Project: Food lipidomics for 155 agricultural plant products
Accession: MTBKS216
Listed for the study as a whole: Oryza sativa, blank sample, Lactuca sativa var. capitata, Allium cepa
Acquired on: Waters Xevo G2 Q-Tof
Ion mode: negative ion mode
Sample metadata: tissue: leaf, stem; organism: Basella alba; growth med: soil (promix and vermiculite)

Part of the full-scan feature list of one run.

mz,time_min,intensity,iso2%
691.422,12.39,2.8e2,-
219.845,12.39,3.4e2,-
673.479,12.40,2.4e2,-
134.034,12.40,2.2e2,-
142.881,12.40,2.2e2,-
124.049,12.41,3.4e2,-
697.479,12.41,4.7e2,-
123.054,12.41,3.7e2,-
219.847,12.41,3.3e2,-
130.039,12.41,2.9e2,-
755.425,12.41,2.4e2,-
146.970,12.41,3.2e2,-
199.807,12.41,2.5e2,-
320.718,12.42,3.7e2,-
146.961,12.42,3.2e2,-
134.037,12.42,3.1e2,-
187.938,12.42,2.5e2,-
698.484,12.43,3.1e2,-
693.449,12.44,5.2e2,-
322.715,12.44,2.9e2,-
691.435,12.46,4.8e2,-
124.053,12.47,3.2e2,-
673.474,12.48,2.8e2,-
136.051,12.48,2.3e2,-
197.807,12.48,7.3e2,-
219.850,12.48,3.5e2,-
324.713,12.48,2.6e2,-
299.198,12.49,5.1e2,-
185.048,12.49,3.9e2,-
134.894,12.49,2.4e2,-
106.044,12.51,3.6e2,-
672.468,12.52,5.0e2,-
693.445,12.52,7.5e2,-
124.054,12.53,3.0e2,-
697.481,12.54,4.5e2,-
243.901,12.55,3.2e2,-
693.457,12.55,6.3e2,-
195.813,12.55,3.4e2,-
144.883,12.55,3.7e2,-
121.040,12.55,3.5e2,-
257.820,12.55,2.8e2,-
146.966,12.56,5.8e2,-
320.718,12.56,4.6e2,-
322.721,12.56,3.7e2,-
187.941,12.56,2.2e2,-
320.714,12.56,3.1e2,-
144.879,12.57,3.6e2,-
670.449,12.57,3.4e2,-
734.466,12.57,3.1e2,-
673.477,12.57,2.3e2,-
142.883,12.57,3.5e2,-
756.450,12.57,3.2e2,-
694.448,12.59,2.8e2,-
110.036,12.59,2.6e2,-
670.454,12.60,6.5e2,-
322.716,12.61,4.4e2,-
148.049,12.61,2.3e2,-
123.055,12.61,3.2e2,-
195.812,12.62,6.0e2,-
197.807,12.62,5.0e2,-
697.477,12.62,4.4e2,-
694.460,12.62,3.9e2,-
693.454,12.62,5.3e2,-
219.845,12.63,3.2e2,-
146.883,12.63,2.4e2,-
691.437,12.63,4.8e2,-
299.200,12.63,3.1e2,-
734.465,12.63,2.7e2,-
243.901,12.63,2.3e2,-
199.803,12.63,2.2e2,-
696.470,12.64,2.6e2,-
672.471,12.64,5.2e2,-
231.933,12.64,3.4e2,-
697.479,12.65,6.1e2,-
299.203,12.66,4.6e2,-
257.819,12.66,2.1e2,-
699.509,12.67,2.5e2,-
124.051,12.67,3.9e2,-
734.472,12.68,2.3e2,-
695.466,12.68,7.7e2,-
107.025,12.68,2.3e2,-
698.486,12.68,5.7e2,-
243.897,12.69,3.1e2,-
158.971,12.69,7.7e2,-
144.879,12.71,7.2e2,-
756.453,12.71,2.9e2,-
134.036,12.71,3.1e2,-
123.057,12.71,2.2e2,-
754.432,12.71,2.2e2,-
322.720,12.72,2.2e2,-
694.463,12.72,2.2e2,-
123.054,12.73,3.2e2,-
257.820,12.73,2.3e2,-
219.849,12.73,3.9e2,-
142.884,12.73,2.9e2,-
107.027,12.73,2.9e2,-
299.201,12.74,3.7e2,-
696.460,12.74,2.8e2,-
197.812,12.74,2.8e2,-
106.043,12.74,3.0e2,-
187.941,12.75,2.4e2,-
698.480,12.75,2.2e2,-
672.474,12.75,5.6e2,-
219.846,12.76,6.8e2,-
146.964,12.76,6.1e2,-
670.463,12.76,4.3e2,-
692.444,12.77,3.4e2,-
195.812,12.77,3.0e2,-
221.841,12.77,3.1e2,-
120.058,12.77,2.7e2,-
699.494,12.78,2.1e2,-
106.039,12.78,2.4e2,-
144.881,12.79,4.1e2,-
694.455,12.79,4.1e2,-
157.929,12.79,2.2e2,-
297.869,12.79,3.2e2,-
691.442,12.80,5.4e2,-
162.839,12.80,2.8e2,-
142.883,12.80,2.3e2,-
261.892,12.80,3.3e2,-
189.856,12.81,2.4e2,-
696.471,12.81,2.2e2,-
182.838,12.81,2.5e2,-
106.042,12.82,2.6e2,-
123.058,12.82,2.4e2,-
670.451,12.83,6.5e2,-
221.844,12.83,4.4e2,-
245.894,12.83,3.1e2,-
695.464,12.83,6.4e2,-
148.051,12.84,3.0e2,-
123.053,12.84,2.7e2,-
121.039,12.84,5.0e2,-
697.485,12.84,3.5e2,-
672.471,12.84,4.1e2,-
137.011,12.85,2.3e2,-
320.718,12.85,3.6e2,-
107.026,12.85,3.0e2,-
100.934,12.86,5.3e2,-
243.902,12.86,3.7e2,-
134.038,12.86,3.0e2,-
216.880,12.86,2.2e2,-
255.821,12.87,3.2e2,-
673.489,12.87,2.9e2,-
174.958,12.87,4.4e2,-
691.422,12.87,3.7e2,-
322.717,12.88,4.4e2,-
158.976,12.88,6.2e2,-
144.883,12.88,3.0e2,-
100.934,12.89,4.4e2,-
142.884,12.89,2.1e2,-
320.711,12.90,3.4e2,-
191.859,12.90,2.8e2,-
162.844,12.90,2.2e2,-
158.973,12.91,5.1e2,-
261.896,12.92,3.0e2,-
144.881,12.92,2.8e2,-
691.440,12.94,4.4e2,-
673.482,12.94,3.2e2,-
322.729,12.94,2.5e2,-
318.720,12.94,2.3e2,-
189.858,12.94,3.2e2,-
130.966,12.94,2.6e2,-
219.845,12.95,5.6e2,-
107.026,12.95,2.2e2,-
210.949,12.96,2.6e2,-
216.881,12.96,2.8e2,-
672.490,12.97,4.8e2,-
121.038,12.97,3.1e2,-
189.863,12.97,2.6e2,-
320.719,12.98,3.8e2,-
182.835,12.98,3.5e2,-
144.884,12.98,2.5e2,-
146.968,12.98,5.8e2,-
261.896,12.98,2.4e2,-
221.843,12.99,4.1e2,-
191.854,12.99,2.2e2,-
180.838,12.99,7.6e2,-
174.956,13.00,5.7e2,-
697.487,13.00,2.4e2,-
187.863,13.01,3.2e2,-
146.963,13.01,5.7e2,-
137.007,13.02,3.7e2,-
693.458,13.02,3.6e2,-
221.846,13.02,3.3e2,-
106.040,13.03,2.9e2,-
206.972,13.03,2.3e2,-
182.834,13.04,2.2e2,-
669.456,13.04,3.9e2,-
158.976,13.04,2.4e2,-
322.720,13.06,4.3e2,-
219.844,13.06,6.9e2,-
174.955,13.07,6.3e2,-
671.466,13.07,3.4e2,-
322.715,13.08,2.6e2,-
137.008,13.08,2.7e2,-
162.837,13.09,2.8e2,-
187.867,13.11,3.8e2,-
243.904,13.11,2.1e2,-
189.857,13.11,3.5e2,-
303.940,13.11,2.3e2,-
221.843,13.12,6.6e2,-
109.043,13.12,5.9e2,-
695.450,13.12,3.1e2,-
123.058,13.12,2.4e2,-
693.458,13.13,3.2e2,-
132.867,13.13,3.1e2,-
182.917,13.13,2.2e2,-
320.722,13.14,2.8e2,-
162.843,13.14,4.2e2,-
144.880,13.14,2.8e2,-
174.958,13.15,4.1e2,-
160.842,13.15,3.1e2,-
195.814,13.15,2.6e2,-
197.808,13.17,3.1e2,-
182.922,13.17,2.8e2,-
132.870,13.17,3.0e2,-
187.861,13.18,5.1e2,-
134.865,13.18,3.3e2,-
137.032,13.18,2.6e2,-
195.809,13.19,2.1e2,-
255.825,13.20,2.8e2,-
134.034,13.20,2.2e2,-
214.884,13.20,2.2e2,-
136.050,13.21,2.3e2,-
130.039,13.21,4.7e2,-
210.952,13.21,2.6e2,-
278.740,13.22,2.4e2,-
106.041,13.22,3.9e2,-
221.840,13.22,3.8e2,-
320.716,13.22,3.1e2,-
670.454,13.22,2.2e2,-
142.881,13.23,3.8e2,-
148.049,13.23,2.4e2,-
324.710,13.24,2.3e2,-
189.855,13.24,4.0e2,-
162.840,13.25,4.0e2,-
257.818,13.26,3.2e2,-
210.948,13.26,3.2e2,-
214.882,13.26,2.2e2,-
134.867,13.26,6.8e2,-
132.869,13.26,5.0e2,-
124.049,13.26,3.2e2,-
243.898,13.27,3.5e2,-
123.060,13.27,2.1e2,-
174.954,13.27,2.8e2,-
320.716,13.28,2.9e2,-
136.864,13.28,2.3e2,-
187.861,13.29,3.8e2,-
144.878,13.29,3.0e2,-
197.809,13.29,4.4e2,-
137.011,13.29,4.0e2,-
210.954,13.29,5.0e2,-
144.880,13.31,3.1e2,-
257.823,13.31,2.2e2,-
189.862,13.31,2.8e2,-
180.923,13.32,6.3e2,-
182.923,13.32,5.6e2,-
166.908,13.32,2.2e2,-
195.811,13.33,3.5e2,-
276.743,13.33,2.5e2,-
168.888,13.34,2.2e2,-
214.884,13.35,2.5e2,-
120.058,13.35,2.5e2,-
322.718,13.36,4.9e2,-
232.763,13.36,4.6e2,-
174.957,13.36,2.7e2,-
146.964,13.36,2.7e2,-
123.057,13.36,2.6e2,-
232.770,13.37,2.7e2,-
160.841,13.38,2.2e2,-
261.893,13.38,2.2e2,-
324.720,13.38,2.1e2,-
182.925,13.39,3.6e2,-
255.821,13.39,2.9e2,-
243.899,13.40,3.6e2,-
178.980,13.40,3.0e2,-
322.713,13.40,4.6e2,-
142.884,13.40,2.3e2,-
134.868,13.41,6.1e2,-
210.951,13.41,2.7e2,-
162.841,13.42,3.4e2,-
256.958,13.42,3.3e2,-
189.860,13.42,3.5e2,-
320.715,13.43,4.9e2,-
221.845,13.43,4.1e2,-
219.843,13.43,4.2e2,-
187.862,13.44,4.6e2,-
134.865,13.44,3.6e2,-
232.770,13.44,2.1e2,-
180.922,13.44,5.0e2,-
341.045,13.44,2.1e2,-
197.812,13.45,4.8e2,-
178.977,13.45,2.5e2,-
174.960,13.45,2.2e2,-
125.876,13.46,2.2e2,-
206.969,13.47,2.5e2,-
174.952,13.47,2.1e2,-
168.887,13.47,2.6e2,-
142.880,13.47,2.1e2,-
160.842,13.48,3.4e2,-
134.040,13.48,3.0e2,-
257.825,13.48,3.0e2,-
206.974,13.48,2.6e2,-
141.864,13.49,3.7e2,-
144.879,13.49,3.0e2,-
257.818,13.49,5.2e2,-
322.714,13.49,2.3e2,-
189.860,13.50,4.6e2,-
109.044,13.50,4.4e2,-
320.720,13.50,4.1e2,-
136.863,13.50,2.5e2,-
324.707,13.50,2.3e2,-
174.959,13.51,2.6e2,-
276.744,13.51,2.6e2,-
195.813,13.52,4.1e2,-
232.765,13.52,2.6e2,-
187.863,13.52,3.1e2,-
180.924,13.54,5.8e2,-
176.847,13.54,4.9e2,-
210.950,13.54,4.1e2,-
136.865,13.54,2.1e2,-
252.998,13.54,2.4e2,-
144.883,13.54,2.3e2,-
298.998,13.55,2.3e2,-
178.977,13.55,2.4e2,-
136.047,13.56,2.6e2,-
134.864,13.57,7.2e2,-
320.720,13.57,2.2e2,-
109.041,13.57,6.4e2,-
322.712,13.57,3.6e2,-
122.035,13.58,2.2e2,-
189.859,13.59,2.8e2,-
210.953,13.59,2.8e2,-
144.882,13.59,4.8e2,-
219.844,13.59,6.2e2,-
109.037,13.61,4.6e2,-
276.742,13.61,2.4e2,-
197.809,13.61,6.6e2,-
180.844,13.61,4.7e2,-
136.863,13.62,3.1e2,-
100.935,13.62,2.5e2,-
219.849,13.62,4.1e2,-
136.049,13.62,3.3e2,-
180.923,13.62,3.1e2,-
221.842,13.63,5.7e2,-
341.052,13.63,2.2e2,-
320.721,13.63,2.2e2,-
158.971,13.64,2.2e2,-
255.824,13.65,2.4e2,-
195.815,13.65,5.4e2,-
132.865,13.65,3.7e2,-
276.734,13.65,2.6e2,-
182.922,13.66,2.5e2,-
320.714,13.66,3.7e2,-
197.811,13.67,3.6e2,-
297.866,13.67,2.1e2,-
180.841,13.67,7.0e2,-
107.024,13.67,2.7e2,-
124.055,13.67,2.6e2,-
187.855,13.67,2.1e2,-
136.864,13.68,4.5e2,-
210.953,13.68,3.6e2,-
187.866,13.69,3.6e2,-
141.868,13.69,3.0e2,-
255.819,13.69,2.9e2,-
136.052,13.70,2.5e2,-
276.745,13.70,5.8e2,-
210.951,13.70,4.7e2,-
221.846,13.70,4.2e2,-
219.845,13.71,6.6e2,-
137.007,13.71,4.0e2,-
132.871,13.71,2.6e2,-
199.798,13.71,2.7e2,-
219.848,13.71,6.6e2,-
160.842,13.71,3.0e2,-
187.860,13.72,4.6e2,-
180.920,13.72,3.0e2,-
144.880,13.72,3.8e2,-
168.884,13.73,2.1e2,-
121.041,13.73,2.6e2,-
162.839,13.74,4.3e2,-
206.974,13.74,3.8e2,-
322.714,13.75,2.6e2,-
255.823,13.75,2.9e2,-
168.889,13.75,2.1e2,-
137.008,13.76,3.8e2,-
142.883,13.76,2.2e2,-
180.839,13.76,6.3e2,-
320.712,13.76,2.5e2,-
107.025,13.76,2.3e2,-
178.975,13.76,2.2e2,-
134.868,13.76,3.8e2,-
182.922,13.76,2.7e2,-
303.942,13.76,2.5e2,-
189.858,13.78,3.2e2,-
119.026,13.78,2.7e2,-
174.959,13.78,2.2e2,-
210.949,13.79,3.7e2,-
137.008,13.79,3.2e2,-
144.883,13.79,2.8e2,-
